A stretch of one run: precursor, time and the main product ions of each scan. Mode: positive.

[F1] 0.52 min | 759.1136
mz;Abund [%]
89.0590;4.6
121.0649;44.2
138.0912;47.0
139.0936;8.0
267.9342;5.9
320.7092;7.7
332.1977;4.8
393.9672;4.6
480.8978;5.4
489.3442;6.2
492.0194;5.3
558.0235;7.9
578.8212;6.3
593.9312;4.9
622.0284;100.0
623.0218;13.1
631.9998;5.6
680.8109;4.9

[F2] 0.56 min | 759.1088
mz;Abund [%]
121.0650;22.9
123.0779;5.3
128.8485;5.9
138.0903;34.1
263.9429;4.7
331.9592;12.6
415.9830;4.6
445.0799;4.7
455.9876;13.4
475.9896;5.1
478.0173;6.2
540.0101;5.4
621.9662;6.3
622.0295;100.0
623.0247;30.0
624.0452;8.5
635.9581;4.4

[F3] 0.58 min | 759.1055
mz;Abund [%]
121.0640;36.0
138.0927;41.0
477.9958;6.6
540.0118;7.3
622.0323;100.0
623.0330;15.0

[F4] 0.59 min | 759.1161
mz;Abund [%]
121.0653;24.6
138.0908;47.9
289.9454;5.0
455.9837;5.3
476.2514;6.1
538.0169;5.3
539.9948;5.0
601.9957;4.3
622.0307;100.0
623.0239;15.7

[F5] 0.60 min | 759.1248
mz;Abund [%]
121.0652;17.1
138.0908;31.9
247.9352;4.7
558.0098;4.8
622.0314;100.0
623.0231;13.1

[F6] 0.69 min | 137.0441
mz;Abund [%]
125.0450;6.7
127.0156;9.5
137.0472;100.0

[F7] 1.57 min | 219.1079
mz;Abund [%]
101.0187;71.1
114.9855;37.8
135.9292;51.1
142.0853;62.2
161.0635;68.9
162.9064;40.0
176.9739;66.7
190.9222;64.4
194.9854;44.5
217.1081;40.0
219.1087;100.0

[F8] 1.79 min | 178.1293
mz;Abund [%]
97.9946;22.0
116.9701;14.2
117.0558;82.7
119.0523;100.0
120.0360;26.8
128.9496;14.2
150.0170;18.9
155.9697;22.0
156.9741;17.3
158.9608;16.5
159.9709;25.2
168.9863;22.8
173.0236;19.7

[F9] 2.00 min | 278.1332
mz;Abund [%]
84.9582;10.5
141.0560;10.0
206.1402;10.9
207.0569;16.3
214.9335;14.6
215.0753;7.5
231.9339;14.6
236.9419;12.6
242.1413;13.8
245.0473;8.4
259.0699;14.6
259.1161;100.0
260.1155;11.7
262.0990;9.2
276.0839;10.9
278.1294;33.9

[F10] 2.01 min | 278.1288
mz;Abund [%]
116.0706;4.1
119.0477;6.1
136.0751;10.7
165.1284;5.7
171.0634;7.5
235.1700;4.1
235.9714;8.4
250.9420;5.2
251.0914;11.8
257.1127;8.0
259.1165;100.0
259.1709;7.7
260.1180;33.9
261.1233;4.5
263.0833;6.4
272.9032;7.7

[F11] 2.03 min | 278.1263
mz;Abund [%]
114.0603;26.5
115.0548;27.1
136.0767;40.4
147.0363;12.7
171.1335;10.2
200.9078;10.8
201.9158;18.7
207.0587;11.4
209.0338;12.7
209.9470;12.1
254.9443;11.4
259.1118;100.0
260.1171;15.1
272.9177;21.1
274.9341;25.3
278.1270;79.5

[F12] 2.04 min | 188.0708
mz;Abund [%]
100.0807;9.9
118.0643;5.3
121.9729;6.6
121.9904;7.6
127.9614;9.6
128.9447;8.3
134.0690;11.2
143.0506;8.6
143.9954;7.6
144.0768;13.5
146.0624;5.9
159.9689;5.9
160.9761;10.2
163.9375;5.9
164.9396;8.6
169.9751;5.9
181.9518;25.1
188.0719;100.0

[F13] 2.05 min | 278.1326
mz;Abund [%]
82.0234;8.4
83.0857;8.7
114.0495;6.0
116.0719;16.1
118.0892;6.7
164.0721;6.0
176.9853;7.0
212.9050;7.7
226.9430;11.1
231.0929;8.4
235.9568;8.1
247.9493;10.7
259.0805;8.7
259.1160;100.0
260.0874;6.4
261.0912;6.4
273.0434;8.7
278.1288;48.3

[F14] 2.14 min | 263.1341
mz;Abund [%]
109.0662;4.7
261.0960;6.5
261.1309;100.0
263.1351;28.5

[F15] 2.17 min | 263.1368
mz;Abund [%]
261.1310;100.0
263.1387;31.3

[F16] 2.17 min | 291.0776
mz;Abund [%]
120.0798;8.3
133.0179;13.0
135.0803;7.4
145.0187;6.5
159.0322;6.5
167.1030;7.6
173.0733;5.8
177.0276;5.4
191.0397;7.8
219.0773;5.4
221.0724;5.8
227.2072;6.2
228.9353;5.8
231.0829;23.2
249.0110;8.3
280.0789;6.0
289.0891;100.0
291.0811;75.9

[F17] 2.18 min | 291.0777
mz;Abund [%]
159.0300;4.2
163.0355;9.7
175.0932;5.5
195.0532;7.7
207.0564;5.4
221.0656;7.4
222.0190;4.0
229.1081;6.0
251.0782;4.0
289.0878;100.0
291.0794;35.7

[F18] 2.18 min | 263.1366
mz;Abund [%]
149.0414;4.7
261.1301;100.0
263.1346;30.1

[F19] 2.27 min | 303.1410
mz;Abund [%]
129.0883;6.3
149.0050;7.9
163.1082;5.8
166.9429;6.8
173.0919;5.8
176.9638;4.5
185.0089;5.8
185.1261;4.5
207.0789;5.3
216.0706;6.1
224.1485;8.2
225.9793;6.8
238.0938;10.3
253.9500;7.6
278.1114;5.0
296.1740;8.2
301.1795;7.9
303.1402;100.0

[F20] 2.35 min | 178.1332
mz;Abund [%]
84.9586;66.7
87.0404;100.0
92.0567;60.6
114.9698;60.6
119.0349;94.0
119.0486;72.8
120.0534;72.8
120.0773;66.7
134.0595;60.6
143.9976;57.6
148.0911;72.8
155.0462;78.8

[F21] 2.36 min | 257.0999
mz;Abund [%]
140.0679;8.7
179.0643;6.8
180.0255;5.5
199.0296;8.5
211.1011;7.9
212.0361;5.7
233.1527;6.3
240.0892;4.4
241.1051;6.6
253.0706;10.9
253.9693;6.3
257.1015;100.0

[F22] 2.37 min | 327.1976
mz;Abund [%]
84.0518;7.6
89.0575;7.3
103.0375;19.0
187.0944;8.5
192.1054;8.2
193.0701;13.0
195.1205;7.9
196.1145;12.0
215.0061;11.7
217.0446;8.2
239.1437;7.3
256.9827;9.2
262.0167;15.2
266.9797;11.4
267.1163;10.4
283.1745;100.0
307.1167;20.3
327.1935;7.9

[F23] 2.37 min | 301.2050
mz;Abund [%]
89.0593;23.1
133.0852;29.4
177.1125;12.4
283.1754;100.0
284.1787;15.8

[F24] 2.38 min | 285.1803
mz;Abund [%]
87.0446;5.0
89.0602;100.0
90.0623;14.4
133.0851;59.6
134.0897;20.0
177.1109;21.8
178.1137;7.0
239.1448;4.8
283.1751;41.5
285.1811;4.6

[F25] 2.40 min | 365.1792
mz;Abund [%]
163.0223;3.1
207.0545;2.2
260.0953;2.4
265.0553;2.4
270.0994;2.6
272.0338;3.5
274.0730;2.8
277.0938;4.9
321.1215;8.2
340.9428;2.5
347.1270;4.9
347.1653;28.9
348.1808;3.8
354.3835;3.0
359.2513;2.5
363.0607;4.1
363.1651;6.4
365.1783;100.0

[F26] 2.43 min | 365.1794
mz;Abund [%]
135.0911;6.0
189.0352;6.5
208.0946;5.2
213.0756;4.3
240.9074;5.0
261.1282;3.9
266.1060;6.5
267.0204;4.3
278.0984;4.1
293.1273;3.9
306.1389;4.8
309.1519;4.1
321.1208;3.9
343.1310;4.8
347.1662;41.2
348.1703;12.5
363.1599;39.5
365.1775;100.0

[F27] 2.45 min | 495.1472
mz;Abund [%]
151.0314;4.2
164.0344;4.8
261.0142;6.4
265.0497;5.2
283.1108;4.4
286.8823;4.2
296.0822;4.8
299.1503;5.2
337.1990;5.0
347.1689;7.5
351.0500;4.6
359.1780;4.6
394.0449;5.4
415.2338;5.6
477.1031;5.0
493.1668;9.6
493.2052;6.0
495.1501;100.0

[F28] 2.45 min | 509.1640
mz;Abund [%]
140.0708;8.6
151.0276;6.6
164.9868;8.0
198.0959;11.6
205.1485;7.5
237.0680;8.0
239.0834;10.5
261.0062;6.4
261.1993;8.6
263.1103;8.3
331.0580;6.9
371.2272;6.6
374.9467;7.7
422.9834;6.6
433.0544;6.6
457.0531;9.1
493.2040;12.2
509.1652;100.0

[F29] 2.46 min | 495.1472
mz;Abund [%]
115.0444;5.5
123.1196;4.5
176.1505;3.5
183.8278;4.4
189.0491;3.4
225.0104;4.3
251.7974;4.0
299.0190;3.5
322.6875;3.5
325.1128;3.8
375.1929;6.0
376.2021;10.6
379.0555;4.3
415.1863;4.1
446.9925;3.7
459.1869;3.7
493.1697;4.7
495.1475;100.0

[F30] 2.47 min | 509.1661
mz;Abund [%]
155.0000;6.8
157.0168;6.1
193.0415;7.3
195.0683;5.8
209.0798;6.8
236.9772;5.8
285.0495;6.6
299.0229;5.8
341.0332;7.1
349.1747;10.9
392.0376;8.0
397.2049;6.3
427.7078;6.8
465.0251;6.3
470.7135;6.6
483.0901;6.1
507.1760;16.1
509.1596;100.0

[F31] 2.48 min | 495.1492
mz;Abund [%]
90.0496;7.2
129.0682;6.4
152.0343;6.4
172.0992;6.9
172.9931;7.4
206.9300;6.2
213.8530;7.4
253.0751;7.4
275.9873;6.9
375.2038;10.2
386.2016;7.9
415.1808;11.1
436.4529;7.4
471.9982;6.4
479.2328;7.9
491.7114;6.2
493.1678;6.7
495.1488;100.0

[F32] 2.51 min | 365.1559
mz;Abund [%]
363.1617;87.8
365.1573;100.0

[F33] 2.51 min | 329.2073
mz;Abund [%]
89.0593;95.3
90.0621;7.3
133.0855;100.0
134.0898;8.5
177.1124;44.0
221.1388;7.5
239.1495;8.1
283.1751;10.8
327.2015;93.8
329.2076;4.2

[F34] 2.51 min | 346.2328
mz;Abund [%]
89.0596;47.0
133.0856;48.8
177.1116;22.2
221.1380;5.4
283.1743;4.9
327.2012;100.0
328.2048;35.3
329.2058;4.5
344.2266;6.9

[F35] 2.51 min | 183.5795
mz;Abund [%]
97.9681;9.2
100.9932;10.2
113.0366;5.3
113.9648;4.5
117.0369;7.7
124.9871;6.7
126.0425;21.9
134.0415;5.9
139.0518;61.0
141.9573;7.3
145.0182;38.2
148.0580;13.6
152.0651;8.9
159.9684;13.0
160.9747;6.7
161.0642;100.0
162.0694;13.0
163.0281;48.2

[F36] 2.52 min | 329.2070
mz;Abund [%]
89.0593;92.5
90.0627;6.4
133.0856;100.0
134.0890;11.3
177.1118;41.4
178.1163;7.5
221.1383;8.0
239.1496;8.8
283.1744;6.1
327.2014;93.4
329.2069;6.5

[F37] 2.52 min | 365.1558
mz;Abund [%]
305.1573;10.2
363.1620;100.0
365.1577;19.2

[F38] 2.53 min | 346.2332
mz;Abund [%]
89.0593;47.1
133.0856;43.4
134.0906;4.9
177.1119;17.5
221.1379;4.2
239.1487;4.1
327.2010;100.0
328.2048;31.4
329.2055;5.3
344.2309;5.1

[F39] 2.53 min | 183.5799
mz;Abund [%]
100.9880;6.6
102.9484;4.3
113.9645;6.5
115.0068;4.5
126.0442;15.9
135.0502;6.5
139.0520;16.4
141.9566;8.6
142.9920;5.0
145.0172;13.4
157.9817;4.3
160.9525;4.7
161.0654;100.0
162.0698;8.0
163.0264;15.7
181.0387;12.2

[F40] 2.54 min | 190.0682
mz;Abund [%]
114.0749;2.4
122.9895;2.3
124.9866;2.1
126.0418;4.8
139.0521;16.6
146.0412;2.2
147.0581;2.3
148.0565;2.2
159.0351;2.6
161.0645;41.1
162.0657;2.7
167.0425;2.5
167.9794;2.5
168.0523;6.3
169.0670;3.1
177.0040;2.1
178.9943;1.9
190.0675;100.0

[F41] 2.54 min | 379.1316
mz;Abund [%]
261.1324;6.1
319.1349;22.8
320.1469;5.2
321.1352;5.6
377.1432;100.0
379.1337;78.3

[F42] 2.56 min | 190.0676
mz;Abund [%]
104.0294;4.0
115.0038;3.4
117.0374;4.6
126.0476;6.5
127.9916;4.5
128.0291;3.2
135.0474;4.2
136.9906;3.5
139.0514;18.4
148.0556;5.4
151.0219;3.7
154.0392;5.6
159.0382;5.1
160.0422;6.1
161.0627;10.9
163.0254;3.4
168.0542;10.5
190.0703;100.0

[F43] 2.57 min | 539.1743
mz;Abund [%]
119.0713;3.6
125.0051;5.1
133.0927;4.7
169.0805;4.6
182.8962;4.2
232.1054;3.4
243.1108;4.2
289.1154;3.5
350.0364;4.8
353.1672;3.8
372.1672;3.5
381.1603;4.7
419.2260;13.4
437.2378;12.1
438.2354;3.5
438.3378;3.6
451.1263;3.5
539.1730;100.0

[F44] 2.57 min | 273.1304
mz;Abund [%]
101.0614;6.6
112.9939;7.6
159.1176;6.6
188.9838;6.1
192.1154;6.6
213.0789;12.4
220.0214;5.3
231.1227;7.4
257.1492;8.9
273.1336;100.0

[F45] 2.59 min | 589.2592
mz;Abund [%]
166.0479;8.9
184.0712;9.6
234.0688;13.1
235.0428;10.9
307.1636;10.2
323.0849;17.6
345.1941;8.9
363.3405;8.0
384.4610;8.3
394.2093;8.0
409.1641;10.9
437.2304;12.8
445.1172;10.5
484.1945;10.2
512.0496;8.0
518.1820;8.6
571.1635;8.0
589.2563;100.0

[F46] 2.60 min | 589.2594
mz;Abund [%]
191.1217;9.0
200.0694;8.3
243.0167;8.3
261.1329;9.4
312.8410;13.2
331.1794;8.3
338.1018;11.5
393.2077;10.8
411.1427;9.7
461.9964;11.5
488.0091;9.0
500.9902;11.5
527.2228;17.7
553.2049;8.7
558.0173;10.1
586.2227;9.7
587.2523;12.5
589.2588;100.0

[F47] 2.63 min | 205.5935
mz;Abund [%]
124.9893;4.0
126.0435;12.7
139.0524;25.3
145.0173;16.6
161.0661;84.3
162.9749;4.1
163.0288;13.1
174.0687;4.1
183.0781;100.0
184.0846;11.0
187.0286;5.2
189.0435;15.8

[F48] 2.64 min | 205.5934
mz;Abund [%]
100.9900;4.8
126.0429;6.1
136.8868;4.4
139.0523;26.7
145.0157;25.4
148.0549;6.7
161.0648;71.6
163.0280;26.2
174.0735;4.5
181.0385;4.1
183.0788;100.0
184.0823;9.7
189.0422;22.0

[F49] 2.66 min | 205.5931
mz;Abund [%]
100.9906;6.2
104.0303;6.2
118.0547;6.2
128.0331;9.3
139.0512;58.9
144.9447;6.9
145.0166;17.8
148.0571;11.1
152.0600;13.3
159.0419;8.4
161.0657;100.0
162.0720;7.1
163.0275;28.0
181.0394;10.7
183.0765;62.7
187.0264;16.2
189.0426;18.0
189.0967;7.3

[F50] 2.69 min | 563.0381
mz;Abund [%]
156.0084;5.0
271.0323;10.1
293.0124;100.0
294.0166;14.2
295.0158;7.3
481.2607;12.9

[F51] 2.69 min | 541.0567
mz;Abund [%]
156.0118;40.5
271.0320;100.0
272.0344;13.7
273.0295;10.3

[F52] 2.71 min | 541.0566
mz;Abund [%]
156.0114;65.4
271.0316;100.0
272.0364;13.5
273.0283;6.0

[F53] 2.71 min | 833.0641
mz;Abund [%]
293.0139;100.0
294.0157;7.3
295.0106;11.6
563.0353;18.0

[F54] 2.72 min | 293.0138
mz;Abund [%]
133.0853;5.9
135.0597;4.8
141.1122;8.5
145.0475;8.0
166.0840;6.1
177.0260;5.9
199.9663;5.3
202.1033;9.0
215.1400;6.6
219.0119;6.6
224.0716;8.2
249.1182;14.6
252.9690;5.3
264.0457;7.7
266.1175;6.9
269.0273;7.4
293.0147;100.0

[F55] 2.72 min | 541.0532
mz;Abund [%]
156.0097;43.1
271.0314;100.0
271.1103;8.7
272.0149;9.0
273.0211;22.3
279.9930;6.9
321.0806;6.7
335.1122;8.5
339.1725;6.7
354.1348;6.7
385.1398;6.9
389.2489;7.2
436.1059;6.9
445.1558;9.5
462.4641;10.0
479.1934;7.2
479.2429;7.9
539.2512;7.4

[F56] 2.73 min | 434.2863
mz;Abund [%]
89.0596;30.2
133.0856;35.5
177.1119;18.4
221.1378;7.4
415.2539;100.0
416.2576;23.4
417.2597;5.6
432.2802;32.4

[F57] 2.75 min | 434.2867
mz;Abund [%]
89.0594;28.9
133.0857;36.1
177.1119;19.8
221.1379;8.2
415.2536;100.0
416.2570;24.4
417.2589;5.2
432.2796;31.6

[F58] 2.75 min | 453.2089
mz;Abund [%]
451.2156;71.0
453.2090;100.0

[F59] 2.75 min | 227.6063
mz;Abund [%]
127.9434;6.3
139.0508;25.5
143.0006;5.8
145.0165;20.4
148.0585;16.5
160.0591;6.0
161.0667;48.1
163.0296;32.2
171.0345;4.6
174.0742;11.4
181.0359;9.2
183.0778;62.8
189.0433;25.0
196.0858;7.2
205.0904;100.0
206.0933;4.7
207.0555;30.2
225.0622;9.8

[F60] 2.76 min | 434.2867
mz;Abund [%]
89.0595;29.0
133.0856;35.0
177.1120;20.2
221.1382;7.2
415.2538;100.0
416.2573;25.6
417.2595;5.1
432.2803;34.5

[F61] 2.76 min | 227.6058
mz;Abund [%]
89.0609;4.6
117.0409;6.9
126.0437;6.5
139.0538;10.3
143.0068;6.0
145.0185;19.0
161.0642;21.4
163.0262;22.8
174.0702;6.5
180.1109;4.3
181.0393;9.2
183.0781;30.5
189.0443;29.0
205.0361;4.8
205.0925;100.0
206.0959;5.5
207.0547;36.2

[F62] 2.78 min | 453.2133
mz;Abund [%]
393.2104;10.7
451.2146;100.0
453.2136;9.9

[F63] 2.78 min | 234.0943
mz;Abund [%]
119.0014;6.3
136.0474;6.1
136.9859;6.1
145.0119;7.3
147.0382;12.1
148.0582;9.2
157.9628;5.8
161.0662;22.3
168.0511;6.0
183.0786;21.5
191.0625;7.3
196.0828;5.4
205.0934;26.9
207.0495;10.4
209.9782;6.9
221.0672;7.9
225.0639;5.6
234.0951;100.0

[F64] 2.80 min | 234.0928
mz;Abund [%]
91.0519;7.1
117.0337;8.0
126.0406;9.9
139.0538;17.9
143.0462;6.8
145.0187;7.7
152.0561;9.9
158.9955;7.7
161.0683;23.1
163.0275;16.4
174.0755;8.9
181.9972;7.1
183.0767;40.1
184.0731;7.1
193.0059;8.3
205.0903;40.7
206.0857;8.9
234.0959;100.0

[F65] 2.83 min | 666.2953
mz;Abund [%]
178.0856;5.2
263.1048;7.6
381.0436;5.2
395.1136;6.5
411.1133;5.4
482.0764;6.3
503.2930;6.1
520.2825;5.4
530.9620;6.1
538.9557;7.8
551.2955;7.0
568.5228;5.4
569.3152;100.0
570.3224;18.3
585.2763;9.6
592.8890;7.0
650.2815;7.4
663.2917;7.2

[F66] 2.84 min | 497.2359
mz;Abund [%]
495.2406;81.8
497.2346;100.0

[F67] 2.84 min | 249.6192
mz;Abund [%]
126.0440;4.0
139.0524;5.6
145.0170;13.3
161.0636;21.4
163.0297;12.3
174.0748;4.6
181.0397;6.7
183.0786;26.8
189.0427;22.6
196.0861;5.6
205.0915;22.4
207.0552;28.5
225.0640;4.6
227.1050;100.0
233.0706;20.2
234.0752;4.5

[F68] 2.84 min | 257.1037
mz;Abund [%]
89.0577;22.5
116.9632;13.2
132.9592;12.2
134.0297;17.5
137.0338;11.9
138.0344;22.5
139.0328;17.7
147.0368;49.5
160.0446;31.2
182.0566;28.6
204.0729;46.3
205.0181;25.9
234.0926;18.2
235.0917;13.2
239.1467;12.4
240.1964;35.2
249.0400;20.4
257.1041;100.0

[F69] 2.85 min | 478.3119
mz;Abund [%]
89.0594;30.2
133.0856;37.0
177.1118;20.3
221.1378;7.7
249.1180;4.3
265.1644;4.2
459.2798;100.0
460.2837;23.4
461.2857;4.6
476.3059;54.8

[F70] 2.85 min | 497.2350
mz;Abund [%]
437.2369;5.3
495.2411;100.0
497.2362;53.7

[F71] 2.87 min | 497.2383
mz;Abund [%]
437.2348;9.6
495.2410;100.0
497.2383;10.8

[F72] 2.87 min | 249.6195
mz;Abund [%]
126.0448;12.1
139.0497;13.3
145.0165;27.8
157.0480;9.8
160.0632;8.0
161.0582;10.2
163.0342;15.3
173.0846;8.6
183.0781;30.9
189.0411;12.5
196.0832;8.4
205.0915;26.2
207.0533;36.6
219.0376;8.0
227.1057;100.0
228.1085;9.0
233.0701;40.7
237.0577;8.4

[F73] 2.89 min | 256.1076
mz;Abund [%]
132.0637;5.3
138.0330;6.3
146.0398;7.8
147.0367;5.2
155.0574;4.7
159.0505;6.5
161.0634;19.3
168.0544;8.9
181.0193;4.9
182.0581;4.9
183.0779;9.3
205.0936;6.6
207.0532;10.9
233.0735;6.3
239.1491;4.9
244.0335;5.6
248.1186;5.7
256.1071;100.0

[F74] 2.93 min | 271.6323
mz;Abund [%]
89.0584;10.1
145.0154;13.8
161.0639;23.4
163.0279;33.7
174.0732;17.5
183.0784;35.1
189.0430;58.5
196.0877;22.0
205.0917;17.0
207.0544;53.9
218.0961;9.5
227.1053;49.6
233.0694;48.9
240.1129;7.7
249.1174;100.0
250.1190;9.6
251.0794;58.0
259.0870;7.6

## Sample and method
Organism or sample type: Homo sapiens
Instrument: maXis impact HD
Sample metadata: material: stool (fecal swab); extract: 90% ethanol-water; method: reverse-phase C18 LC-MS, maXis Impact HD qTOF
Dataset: American Gut Phase 1 - Metabolomics
Keywords: human, stool, fecal, metabolome
